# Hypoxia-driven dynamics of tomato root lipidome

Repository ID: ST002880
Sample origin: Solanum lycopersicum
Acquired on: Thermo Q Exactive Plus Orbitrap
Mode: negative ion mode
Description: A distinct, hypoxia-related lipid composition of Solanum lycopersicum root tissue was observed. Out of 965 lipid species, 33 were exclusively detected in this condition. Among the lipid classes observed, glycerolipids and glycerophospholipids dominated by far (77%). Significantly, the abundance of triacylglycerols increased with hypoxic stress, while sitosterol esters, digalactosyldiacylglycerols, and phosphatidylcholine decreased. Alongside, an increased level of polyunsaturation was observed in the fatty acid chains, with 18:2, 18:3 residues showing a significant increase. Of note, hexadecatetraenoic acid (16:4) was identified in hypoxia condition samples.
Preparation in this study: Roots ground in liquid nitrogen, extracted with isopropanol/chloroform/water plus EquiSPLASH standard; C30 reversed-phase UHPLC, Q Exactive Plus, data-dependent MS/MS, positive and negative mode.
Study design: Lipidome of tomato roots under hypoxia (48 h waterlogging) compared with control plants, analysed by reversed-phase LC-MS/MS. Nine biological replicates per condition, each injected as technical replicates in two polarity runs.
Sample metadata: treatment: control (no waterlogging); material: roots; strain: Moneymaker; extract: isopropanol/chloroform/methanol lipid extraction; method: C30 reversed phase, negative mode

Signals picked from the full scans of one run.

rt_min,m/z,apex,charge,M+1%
14.35,112.980,1.8e5,-,-
14.35,112.987,1.6e5,-,-
14.35,226.978,1.5e5,-,-
14.35,695.466,1.1e5,1,40
14.35,580.495,1.0e5,1,42
14.35,206.972,8.9e4,-,-
14.35,551.199,8.0e4,-,-
14.35,102.931,7.6e4,-,-
14.35,407.169,7.6e4,-,-
14.35,213.910,6.8e4,-,-
14.35,128.927,6.4e4,-,-
14.35,187.888,5.9e4,-,-
14.35,259.901,5.4e4,-,-
14.38,156.980,5.1e5,1,4
14.38,807.530,1.7e5,1,43
14.38,342.855,1.4e5,-,-
14.38,200.858,1.4e5,-,-
14.38,742.540,1.4e5,1,42
14.38,597.189,1.3e5,1,33
14.38,341.857,1.2e5,-,-
14.38,131.914,1.2e5,-,-
14.38,643.178,1.1e5,1,49
14.38,160.917,1.0e5,-,-
14.38,162.892,9.2e4,-,-
14.38,180.973,7.5e4,-,-
14.38,261.914,6.7e4,-,-
14.38,160.892,6.7e4,-,-
14.38,156.894,6.7e4,-,-
14.38,188.887,6.5e4,-,-
14.38,160.934,6.4e4,-,-
14.38,115.879,6.0e4,-,-
14.38,158.909,5.6e4,-,-
14.40,796.598,1.2e5,-,-
14.40,712.484,8.9e4,1,62
14.40,666.493,6.9e4,1,54
14.40,173.925,6.2e4,-,-
14.49,598.505,1.3e5,1,58
14.49,861.551,6.7e4,-,-
14.49,800.545,5.9e4,-,-
14.49,715.142,5.7e4,-,-
14.52,862.439,8.2e4,-,-
14.55,714.456,1.1e5,1,51
14.55,136.890,8.4e4,-,-
14.55,714.424,8.1e4,1,40
14.56,714.442,2.0e5,1,46
14.56,224.880,8.7e4,-,-
14.58,814.434,2.4e5,1,63
14.58,781.573,2.0e5,1,42
14.58,854.592,1.8e5,1,52
14.58,220.877,1.4e5,-,-
14.58,713.878,8.6e4,1,44
14.58,782.496,6.9e4,1,49
14.59,178.628,6.4e4,-,-
14.59,184.889,6.1e4,-,-
14.59,112.998,6.1e4,-,-
14.61,863.437,1.5e5,1,63
14.61,715.120,9.7e4,1,42
14.61,218.877,7.3e4,-,-
14.64,219.878,1.4e5,-,-
14.65,127.039,9.4e4,-,-
14.65,165.040,7.5e4,-,-
14.66,112.945,8.9e4,-,-
14.69,774.537,8.0e4,-,-
14.70,778.561,1.1e5,1,43
14.70,112.980,1.1e5,-,-
14.72,112.980,1.1e5,-,-
14.75,965.506,7.8e4,1,60
14.76,773.534,1.6e5,-,-
14.76,702.508,5.7e4,1,50
14.82,861.550,4.0e5,1,52
14.84,781.547,6.6e4,1,60
14.88,894.622,9.7e4,1,56
14.88,854.592,7.7e4,1,67
14.91,811.558,1.3e5,-,-
14.91,566.479,1.0e5,1,33
14.94,849.550,3.5e5,1,54
14.94,113.023,2.3e5,-,-
14.94,987.627,1.8e5,1,65
14.94,112.981,1.6e5,-,-
14.97,804.576,1.3e5,1,41
14.97,112.998,7.5e4,-,-
14.97,248.960,7.2e4,-,-
14.97,687.488,6.0e4,-,-
15.02,708.546,2.1e5,-,-
15.02,112.946,1.6e5,-,-
15.02,113.024,1.3e5,-,-
15.02,115.915,5.4e4,-,-
15.05,192.890,5.6e4,-,-
15.07,786.529,4.1e5,1,48
15.07,112.980,1.8e5,-,-
15.07,614.537,6.5e4,1,48
15.10,837.573,2.1e5,1,53
15.10,686.485,2.1e5,-,-
15.10,112.945,1.6e5,-,-
15.10,682.524,6.3e4,1,33
15.10,821.546,5.5e4,-,-
15.13,117.918,3.1e5,-,-
15.13,147.920,2.1e5,-,-
15.13,597.189,2.0e5,1,44
15.13,158.967,7.5e4,-,-
15.13,812.545,6.5e4,1,61
15.15,226.978,2.8e5,-,-
15.15,112.980,2.0e5,-,-
15.15,341.857,1.7e5,-,-
15.15,206.972,1.2e5,-,-
15.15,127.039,1.2e5,-,-
15.15,407.169,1.1e5,-,-
15.15,160.934,1.0e5,-,-
15.15,180.973,9.7e4,-,-
15.15,731.487,6.6e4,1,53
15.15,158.892,6.0e4,-,-
15.15,697.481,5.4e4,1,51
15.18,685.482,5.4e5,-,-
15.18,258.901,5.1e5,-,-
15.18,133.922,4.5e5,-,-
15.18,114.933,3.5e5,-,-
15.18,100.925,3.1e5,1,10
15.18,200.858,2.3e5,-,-
15.18,342.855,2.1e5,-,-
15.18,437.206,1.5e5,1,21
15.18,551.199,1.4e5,1,30
15.18,199.850,1.2e5,-,-
15.18,259.901,9.6e4,-,-
15.18,336.856,7.5e4,-,-
15.18,115.923,7.5e4,-,-
15.18,115.878,7.3e4,-,-
15.18,261.914,7.0e4,-,-
15.18,332.827,6.6e4,-,-
15.18,695.466,5.9e4,1,66
15.18,303.899,5.8e4,-,-
15.18,193.038,5.6e4,-,-
15.21,643.179,1.9e5,1,62
15.21,136.890,1.0e5,-,-
15.21,115.960,8.2e4,-,-
15.21,583.136,7.4e4,-,-
15.21,115.915,7.3e4,-,-
15.21,158.982,7.3e4,-,-
15.21,975.626,7.2e4,1,47
15.21,201.858,6.8e4,-,-
15.21,160.990,6.7e4,-,-
15.21,340.860,5.9e4,-,-
15.21,112.972,5.5e4,-,-
15.23,113.023,2.7e5,-,-
15.23,127.039,1.1e5,-,-
15.23,680.508,7.3e4,-,-
15.23,726.498,7.1e4,1,66
15.26,812.581,1.3e5,1,52
15.26,519.405,6.1e4,-,-
15.29,134.893,3.6e5,-,-
15.29,612.521,1.0e5,-,-
15.29,135.894,5.3e4,-,-
15.31,877.453,1.1e5,1,72
15.34,828.449,8.2e4,1,49
15.37,773.534,1.6e5,1,39
15.38,778.560,1.9e5,1,46
15.38,728.456,7.6e4,1,50
15.38,876.455,5.8e4,-,-
15.40,567.382,3.4e5,1,36
15.42,702.508,2.8e5,1,45
15.42,770.535,5.8e4,1,51
15.44,736.492,2.0e5,1,36
15.44,766.539,1.3e5,1,55
15.44,937.612,8.5e4,-,-
15.44,157.900,7.1e4,-,-
15.50,761.534,2.5e5,1,55
15.50,582.510,8.5e4,1,34
15.53,411.384,3.9e5,1,27
15.55,523.356,1.5e5,1,35
15.55,913.535,8.1e4,1,47
15.58,867.546,1.2e5,1,50
15.61,146.922,2.8e5,-,-
15.61,842.592,2.7e5,1,46
15.61,112.980,2.0e5,-,-
15.69,601.343,4.9e5,1,37
15.69,127.039,1.4e5,-,-
15.69,715.336,1.2e5,1,40
15.69,788.546,8.8e4,1,40
15.69,787.550,7.5e4,-,-
15.71,963.626,4.5e5,1,55
15.71,112.945,1.9e5,-,-
15.71,863.565,8.6e4,1,59
15.71,112.998,8.5e4,-,-
15.71,158.892,5.9e4,-,-
15.74,587.468,3.5e5,1,33
15.74,825.574,3.0e5,1,49
15.74,115.915,6.1e4,-,-
15.74,178.977,5.7e4,-,-
15.79,113.023,2.7e5,-,-
15.79,112.980,2.2e5,-,-
15.82,115.959,9.4e4,-,-
15.82,800.545,7.0e4,1,47
15.82,158.968,6.7e4,-,-
15.82,159.039,6.7e4,-,-
15.85,145.930,2.9e5,-,-
15.85,593.352,2.1e5,1,49
15.85,134.920,1.2e5,-,-
15.85,128.927,1.1e5,-,-
15.85,228.905,8.8e4,-,-
15.85,479.374,5.6e4,-,-
15.85,629.127,5.6e4,-,-
15.88,583.136,1.1e5,-,-
15.88,115.915,9.0e4,-,-
15.88,115.879,8.3e4,-,-
15.88,158.909,6.6e4,-,-
15.90,158.967,7.6e4,-,-
15.90,217.853,7.2e4,-,-
15.90,111.007,6.7e4,-,-
15.90,134.926,5.5e4,-,-
15.93,989.642,1.8e5,1,50
15.96,142.928,4.2e5,-,-
15.96,812.545,4.2e5,1,58
15.96,130.928,2.2e5,-,-
15.96,690.508,1.3e5,1,37
15.96,112.998,9.1e4,-,-
15.96,158.892,8.8e4,-,-
15.98,206.883,7.9e4,-,-
16.01,749.534,4.1e5,1,41
16.01,160.917,1.7e5,-,-
16.01,131.914,1.5e5,-,-
16.01,102.931,1.3e5,-,-
16.01,160.934,1.1e5,-,-
16.01,101.923,1.1e5,-,-
16.01,334.855,7.8e4,-,-
16.01,115.961,7.6e4,-,-
16.01,160.990,7.4e4,-,-
16.01,144.959,6.8e4,-,-
16.01,251.885,5.6e4,-,-
16.01,176.912,5.6e4,-,-
16.01,826.597,5.5e4,1,70
16.04,133.922,5.4e5,-,-
16.04,134.893,4.6e5,-,-
16.04,226.978,4.5e5,-,-
16.04,114.933,4.3e5,-,-
16.04,117.918,4.1e5,-,-
16.04,200.858,4.0e5,-,-
16.04,259.901,1.8e5,-,-
16.04,199.850,1.7e5,-,-
16.04,136.890,1.6e5,-,-
16.04,213.910,1.6e5,-,-
16.04,160.978,1.6e5,-,-
16.04,118.935,1.2e5,-,-
16.04,201.858,1.1e5,-,-
16.04,210.916,9.4e4,-,-
16.04,333.856,9.0e4,-,-
16.04,135.894,6.1e4,-,-
16.04,260.899,5.5e4,-,-
16.06,101.932,4.3e5,-,-
16.06,303.898,1.3e5,-,-
16.06,336.856,1.1e5,-,-
16.06,256.906,9.9e4,-,-
16.06,158.981,9.0e4,-,-
16.06,158.910,6.6e4,-,-
16.06,335.856,6.5e4,-,-
16.06,116.931,6.4e4,-,-
16.06,330.857,6.4e4,-,-
16.06,144.866,5.9e4,-,-
16.09,115.915,1.0e5,-,-
16.09,322.798,6.8e4,-,-
16.09,878.629,6.4e4,1,83
16.09,203.883,6.3e4,-,-
16.09,100.945,5.7e4,-,-
16.09,331.829,5.6e4,-,-
16.09,410.843,5.4e4,-,-
16.12,112.945,1.9e5,-,-
16.12,332.826,1.8e5,-,-
16.12,204.882,7.5e4,-,-
16.14,792.576,4.1e5,1,48
16.14,112.980,2.3e5,-,-
16.14,206.972,1.9e5,-,-
16.14,643.179,1.4e5,1,59
16.17,754.539,2.0e5,1,46
16.17,598.191,1.0e5,-,-
16.20,180.972,1.5e5,-,-
16.22,742.539,5.4e5,1,40
16.22,551.199,2.7e5,1,34
16.22,112.946,1.9e5,-,-
16.22,775.550,7.6e4,1,52
16.22,112.998,7.1e4,-,-
16.25,951.626,1.1e5,1,45
16.25,165.040,6.4e4,-,-
16.28,815.564,1.2e5,1,32
16.28,239.059,7.8e4,-,-
16.31,856.607,3.7e5,1,50
16.31,146.922,2.8e5,-,-
16.31,870.623,1.8e5,1,63
16.33,821.497,2.2e5,1,44
16.33,581.526,2.0e5,1,46
16.33,649.514,1.4e5,1,39
16.33,584.526,9.1e4,1,43
16.33,112.998,7.6e4,-,-
16.33,652.514,5.5e4,-,-
16.36,813.574,5.6e5,-,-
16.36,989.642,3.6e5,1,62
16.39,138.018,2.4e5,-,-
16.39,127.039,1.2e5,-,-
16.39,115.880,6.1e4,-,-
16.41,216.853,4.5e5,-,-
16.44,113.023,2.7e5,-,-
16.44,130.928,1.9e5,-,-
16.44,228.905,1.0e5,-,-
16.49,623.504,2.5e5,1,55
16.49,977.642,1.3e5,1,60
16.49,112.998,9.2e4,-,-
16.52,117.918,3.9e5,-,-
16.52,130.928,2.2e5,-,-
16.52,248.960,2.2e5,-,-
16.52,213.910,1.6e5,1,15
16.52,340.860,1.1e5,-,-
16.52,839.589,9.7e4,1,48
16.52,331.829,8.2e4,-,-
16.52,705.513,7.2e4,1,54
16.52,314.861,6.2e4,-,-
16.52,294.950,5.8e4,-,-
16.55,342.855,4.5e5,-,-
16.55,183.897,9.5e4,-,-
16.55,260.916,8.8e4,-,-
16.55,115.924,8.8e4,-,-
16.55,384.263,8.3e4,-,-
16.55,237.080,5.9e4,-,-
16.57,341.857,3.6e5,-,-
16.57,332.827,2.1e5,-,-
16.57,112.945,1.9e5,-,-
16.57,261.914,1.5e5,-,-
16.57,135.894,9.7e4,-,-
16.57,115.878,8.2e4,-,-
16.57,280.898,6.9e4,-,-
16.57,490.786,6.2e4,-,-
16.57,116.931,6.0e4,-,-
16.57,198.864,5.6e4,-,-
16.60,100.925,3.3e5,-,-
16.60,136.890,2.5e5,-,-
16.60,201.858,1.5e5,-,-
16.60,343.852,1.4e5,-,-
16.60,256.906,1.3e5,-,-
16.60,779.605,1.0e5,1,44
16.60,333.825,5.9e4,-,-
16.60,324.795,5.9e4,-,-
16.63,259.901,2.4e5,-,-
16.63,210.916,1.0e5,-,-
16.63,112.998,8.3e4,-,-
16.63,322.798,6.8e4,-,-
16.65,844.607,1.6e5,1,49
16.65,115.916,8.2e4,-,-
16.65,333.856,8.1e4,-,-
16.65,329.902,5.8e4,-,-
16.65,167.070,5.8e4,-,-
16.65,170.832,5.5e4,-,-
16.65,129.878,5.4e4,-,-
16.68,814.605,9.7e4,1,55
16.68,116.923,7.5e4,-,-
16.68,251.885,7.1e4,-,-
16.68,334.823,6.8e4,-,-
16.68,410.843,6.4e4,-,-
16.71,226.978,4.5e5,-,-
16.71,749.534,2.7e5,1,50
16.71,127.039,1.3e5,-,-
16.71,199.850,1.2e5,-,-
16.73,115.915,8.4e4,-,-
16.73,699.497,8.3e4,-,-
16.73,158.892,6.9e4,-,-
16.73,840.612,6.2e4,1,32
16.76,112.946,1.9e5,-,-
16.76,115.961,5.8e4,-,-
16.76,159.041,5.7e4,-,-
16.79,158.982,6.9e4,-,-
16.84,738.508,3.9e5,1,46
16.84,106.299,7.7e4,-,-
16.89,768.555,5.2e5,1,41
16.89,918.659,8.6e4,1,49
16.89,950.685,6.1e4,-,-
16.92,712.491,1.6e5,1,52
16.92,805.620,5.5e4,-,-
16.95,112.980,2.2e5,-,-
16.95,521.340,1.3e5,1,40
16.95,112.998,9.6e4,-,-
16.95,112.972,5.9e4,-,-
16.97,597.189,2.9e5,-,-
16.97,643.178,2.6e5,1,48
17.00,158.892,8.5e4,-,-
17.00,806.591,6.8e4,1,47
17.03,160.892,1.6e5,-,-
17.03,334.824,6.2e4,-,-
17.03,846.630,5.5e4,-,-
17.05,115.915,8.3e4,-,-
17.08,147.920,2.3e5,-,-
17.08,589.484,1.2e5,1,47
17.08,203.883,6.4e4,-,-
17.11,117.918,3.8e5,-,-
17.11,844.607,3.0e5,1,45
17.13,551.199,2.0e5,-,-
17.13,826.560,1.5e5,1,52
17.19,173.925,1.3e5,-,-
17.19,756.555,8.4e4,1,41
17.19,331.829,8.4e4,-,-
17.21,832.607,4.8e5,1,48
17.21,856.607,2.4e5,1,50
17.21,112.946,1.8e5,-,-
17.21,840.576,7.9e4,1,49
17.21,158.911,5.8e4,-,-
17.21,918.660,5.7e4,1,73
